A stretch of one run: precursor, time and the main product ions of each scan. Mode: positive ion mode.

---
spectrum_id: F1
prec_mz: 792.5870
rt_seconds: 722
mz: [120.964, 146.982, 167.979, 184.074, 185.077, 606.498, 729.490, 730.494, 731.494, 733.513, 788.534, 789.555, 790.531, 792.596]
intensity: [2, 6, 4, 100, 6, 2, 2, 9, 3, 5, 4, 10, 4, 7]

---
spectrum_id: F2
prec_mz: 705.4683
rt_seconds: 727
mz: [184.073, 423.762, 452.295, 539.353, 591.364, 690.483, 705.462]
intensity: [7, 6, 9, 8, 8, 7, 100]

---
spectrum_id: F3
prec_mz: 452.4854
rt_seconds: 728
mz: [200.202, 228.237, 452.484]
intensity: [5, 4, 100]

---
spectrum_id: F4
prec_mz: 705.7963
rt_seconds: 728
mz: [283.263, 423.268, 452.285, 481.303, 597.388, 641.509, 690.461, 690.794, 705.801]
intensity: [6, 6, 6, 4, 5, 8, 5, 4, 100]

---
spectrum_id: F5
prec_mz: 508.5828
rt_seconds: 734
mz: [256.298, 270.316, 282.275, 506.483, 506.536, 508.582]
intensity: [1, 1, 2, 1, 12, 100]

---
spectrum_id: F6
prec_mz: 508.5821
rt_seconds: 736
mz: [135.004, 254.245, 506.532, 508.582]
intensity: [2, 4, 19, 100]

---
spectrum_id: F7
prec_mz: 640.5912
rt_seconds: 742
mz: [255.232, 256.236, 283.262, 284.268, 285.273, 309.280, 311.297, 638.567, 640.586]
intensity: [13, 5, 100, 18, 3, 4, 11, 7, 28]

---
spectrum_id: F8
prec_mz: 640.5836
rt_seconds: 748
mz: [255.233, 283.263, 284.266, 311.292, 640.589]
intensity: [19, 100, 30, 16, 41]

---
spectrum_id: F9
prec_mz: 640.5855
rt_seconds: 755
mz: [255.235, 256.234, 283.262, 284.268, 285.269, 309.275, 311.297, 312.296, 637.561, 638.568, 640.587]
intensity: [12, 4, 100, 21, 4, 4, 15, 5, 5, 4, 30]

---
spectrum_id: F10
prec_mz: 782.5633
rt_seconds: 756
mz: [146.982, 184.074, 575.502, 577.520, 597.489, 598.490, 599.505, 600.512, 721.479, 722.478, 723.493, 724.500, 780.554, 782.569]
intensity: [100, 86, 18, 18, 40, 15, 24, 13, 42, 14, 26, 18, 59, 54]

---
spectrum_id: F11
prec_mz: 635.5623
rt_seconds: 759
mz: [283.264, 635.557]
intensity: [12, 100]

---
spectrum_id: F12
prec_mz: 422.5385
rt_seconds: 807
mz: [131.001, 149.014, 167.025, 276.484, 297.485, 376.513]
intensity: [61, 100, 40, 28, 25, 39]

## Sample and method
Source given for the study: food metagenome
Acquired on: maXis
Preparation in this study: Standard ethanol extraction; C18 reversed-phase UHPLC; Bruker maXis Impact Q-TOF, positive polarity data-dependent MS/MS.
This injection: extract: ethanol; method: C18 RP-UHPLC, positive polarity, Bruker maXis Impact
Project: GFOP - Food - Plate5 meat
Tags: Global FoodOmics, food, metabolome, meat, raw, microbiome
